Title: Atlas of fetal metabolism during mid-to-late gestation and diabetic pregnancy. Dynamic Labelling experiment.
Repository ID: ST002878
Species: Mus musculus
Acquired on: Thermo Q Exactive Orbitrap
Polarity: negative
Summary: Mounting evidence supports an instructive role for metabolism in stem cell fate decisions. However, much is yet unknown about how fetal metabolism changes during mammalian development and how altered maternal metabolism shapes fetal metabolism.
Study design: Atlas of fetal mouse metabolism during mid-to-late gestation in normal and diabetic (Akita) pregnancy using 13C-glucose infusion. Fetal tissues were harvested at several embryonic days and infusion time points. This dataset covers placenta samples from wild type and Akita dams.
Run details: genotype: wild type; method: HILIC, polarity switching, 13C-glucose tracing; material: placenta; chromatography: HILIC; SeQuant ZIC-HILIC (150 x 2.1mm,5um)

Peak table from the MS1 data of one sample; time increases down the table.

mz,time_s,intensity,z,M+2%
181.0276,409,7.4e5,1,4
423.9838,409,3.5e5,-,-
346.0065,409,2.9e5,-,-
118.0496,412,8.9e6,1,-
280.1030,412,1.8e6,1,-
290.0874,412,1.1e6,1,-
259.0904,412,7.0e5,-,-
160.0601,412,5.9e5,-,-
298.1135,412,5.6e5,-,-
170.9956,412,5.4e5,-,-
250.0924,412,4.8e5,-,-
572.0780,412,4.7e5,1,-
332.0744,412,3.4e5,-,-
139.0056,412,3.1e5,-,-
74.0233,412,3.0e5,-,-
308.0979,415,1.7e7,1,2
617.2026,415,1.3e6,-,-
170.0445,415,6.1e5,-,-
449.1375,415,4.3e5,-,-
639.1848,415,3.9e5,-,-
192.0502,415,3.5e5,-,-
500.1243,415,2.8e5,-,-
519.1846,415,2.7e5,-,-
195.0497,418,4.0e7,1,1
383.0988,418,1.0e6,1,-
299.0238,418,1.0e6,-,-
177.0392,418,7.1e5,-,-
377.0007,418,6.9e5,-,-
382.1027,418,2.7e5,-,-
154.0608,421,9.0e6,1,1
331.0708,421,2.1e6,-,-
288.1193,421,9.7e5,1,-
215.0317,421,7.3e5,1,34
272.0881,421,4.8e5,1,-
88.0387,421,4.6e5,-,-
124.0057,425,2.1e7,-,-
165.0391,425,1.0e6,1,-
130.0495,428,2.0e6,-,-
387.1638,428,1.6e6,1,-
367.1038,428,1.0e6,1,-
242.0788,428,9.7e5,-,-
231.0975,428,6.3e5,-,-
428.1075,428,3.7e5,-,-
222.0607,428,2.9e5,-,-
327.0857,428,2.7e5,-,-
366.1077,428,2.6e5,-,-
171.0051,431,2.2e7,1,1
88.0390,431,1.3e7,1,-
381.1089,431,5.8e6,1,-
256.0947,431,5.4e6,1,-
318.0948,431,4.6e6,1,-
197.0208,431,4.1e6,1,1
130.0607,431,1.4e6,-,-
226.0474,431,9.1e5,-,-
152.9944,431,7.2e5,-,-
78.9574,431,3.0e5,-,-
79.9556,434,1.9e6,-,-
125.0053,434,1.7e6,-,-
124.0022,434,9.3e5,-,-
125.0163,434,9.2e5,-,-
316.0333,434,4.7e5,-,-
631.1380,434,3.9e5,-,-
506.1229,434,3.8e5,-,-
98.0055,434,3.2e5,-,-
630.1190,434,2.8e5,-,-
124.0059,437,2.5e8,1,5
249.0211,437,6.0e6,1,8
125.0092,437,5.4e6,-,-
499.0498,437,1.4e6,1,17
112.0502,437,8.0e5,1,-
125.0029,437,7.1e5,-,-
374.0354,437,5.6e5,1,-
106.9794,437,4.3e5,-,-
353.0949,437,3.1e5,-,-
300.0385,440,1.3e6,-,-
363.0728,440,7.2e5,1,-
749.0783,440,6.4e5,-,-
624.0640,440,5.8e5,-,-
874.0929,440,5.5e5,-,-
175.0235,443,3.5e7,1,1
115.0023,443,3.4e6,-,-
359.0415,443,2.9e6,-,-
271.0033,443,1.7e6,-,-
174.0157,443,9.3e5,-,-
358.0452,443,7.5e5,-,-
307.1138,443,4.3e5,1,-
432.1277,443,4.1e5,1,-
356.9746,443,3.4e5,-,-
278.9977,443,3.3e5,-,-
521.0314,443,3.0e5,-,-
145.0604,446,1.7e7,1,1
127.0499,446,2.2e6,1,-
131.0447,446,8.8e5,-,-
241.0109,446,8.0e5,1,-
292.0578,446,6.2e5,-,-
87.0073,446,6.1e5,-,-
379.0676,446,6.0e5,1,-
165.0180,446,5.4e5,1,-
121.0281,446,4.7e5,1,-
335.0942,446,4.2e5,-,-
195.0498,450,7.6e6,1,-
471.0688,450,1.7e6,1,-
128.0339,450,1.5e6,1,-
191.0185,450,1.2e6,1,-
167.0424,450,5.3e5,-,-
493.0508,450,4.9e5,-,-
299.0238,450,4.7e5,1,-
313.1121,450,4.6e5,-,-
522.0862,450,3.7e5,-,-
113.0342,450,2.9e5,-,-
209.0292,450,2.9e5,1,-
346.0548,453,3.7e7,1,2
693.1166,453,2.7e6,1,-
376.1002,453,8.3e5,1,-
424.0320,453,7.2e5,1,-
196.0273,453,5.5e5,-,-
377.0007,453,5.2e5,1,6
514.1049,453,5.0e5,-,-
715.0989,453,4.3e5,-,-
267.0714,453,3.0e5,1,-
368.0365,456,6.0e5,1,-
538.0811,456,3.0e5,1,-
540.0521,460,3.6e6,1,4
662.0999,460,3.6e6,1,6
166.0530,460,2.0e6,-,-
671.1545,460,1.1e6,1,-
194.9047,460,6.9e5,-,-
116.9271,460,3.0e5,-,-
633.1211,463,6.1e5,1,-
516.1188,463,4.5e5,1,-
449.1069,463,2.9e5,1,-
949.1664,463,2.8e5,-,-
611.1590,466,8.4e6,1,6
573.1257,466,7.6e5,1,9
649.1925,466,6.7e5,1,7
236.0766,466,5.4e5,1,-
218.0659,466,4.2e5,1,-
308.0414,466,4.1e5,-,-
619.1447,466,3.0e5,1,-
286.0593,469,2.6e7,1,4
324.0926,469,1.2e7,1,2
166.0277,469,1.3e6,-,-
104.0339,469,7.6e5,-,-
116.0339,469,7.6e5,1,-
595.1077,469,3.8e5,1,-
306.0825,469,2.7e5,1,-
166.0167,472,8.6e6,1,4
102.0546,472,3.6e6,1,-
188.0552,472,2.8e6,1,-
231.0612,472,7.9e5,-,-
161.0441,472,5.9e5,-,-
539.1476,472,5.9e5,1,-
214.0475,475,1.4e7,1,1
308.0978,475,7.6e5,-,-
383.0824,475,6.7e5,-,-
74.0233,475,5.5e5,-,-
307.1137,475,4.8e5,1,-
170.9955,475,4.5e5,-,-
523.0959,475,3.7e5,1,-
146.0444,478,7.1e7,1,1
128.0339,478,1.6e7,1,1
315.0799,478,1.6e6,1,-
78.9576,478,1.4e6,-,-
261.0721,478,1.0e6,1,-
243.0613,478,4.3e5,-,-
488.1604,478,4.2e5,1,-
337.0620,478,3.2e5,-,-
139.0056,478,3.0e5,-,-
147.0417,478,2.7e5,-,-
556.1628,478,2.6e5,-,-
102.0546,481,9.0e6,1,-
110.9839,481,2.8e6,-,-
188.9613,481,1.1e6,-,-
267.0714,481,8.8e5,1,-
168.0264,481,7.8e5,1,-
266.9391,481,7.6e5,-,-
280.0195,481,7.3e5,-,-
247.0926,481,6.2e5,-,-
453.1000,481,4.9e5,1,80
291.0825,481,3.9e5,-,-
88.0390,485,1.3e6,1,-
131.0812,485,9.0e5,-,-
87.0073,485,7.7e5,-,-
174.0871,485,4.0e5,-,-
294.0504,485,3.4e5,-,-
96.9682,488,3.3e6,-,-
301.0643,488,6.4e5,-,-
132.0288,491,3.1e7,1,1
174.0394,491,2.7e7,1,1
88.0390,491,2.8e6,1,-
130.0496,491,2.8e6,1,-
115.0023,491,2.0e6,1,-
182.0575,491,2.0e6,1,-
114.0183,491,1.5e6,1,-
244.0582,491,5.7e5,1,-
156.0288,491,5.4e5,1,-
160.0601,491,5.3e5,-,-
134.0458,491,4.7e5,1,-
287.0489,494,1.6e6,-,-
334.1246,494,1.5e6,1,-
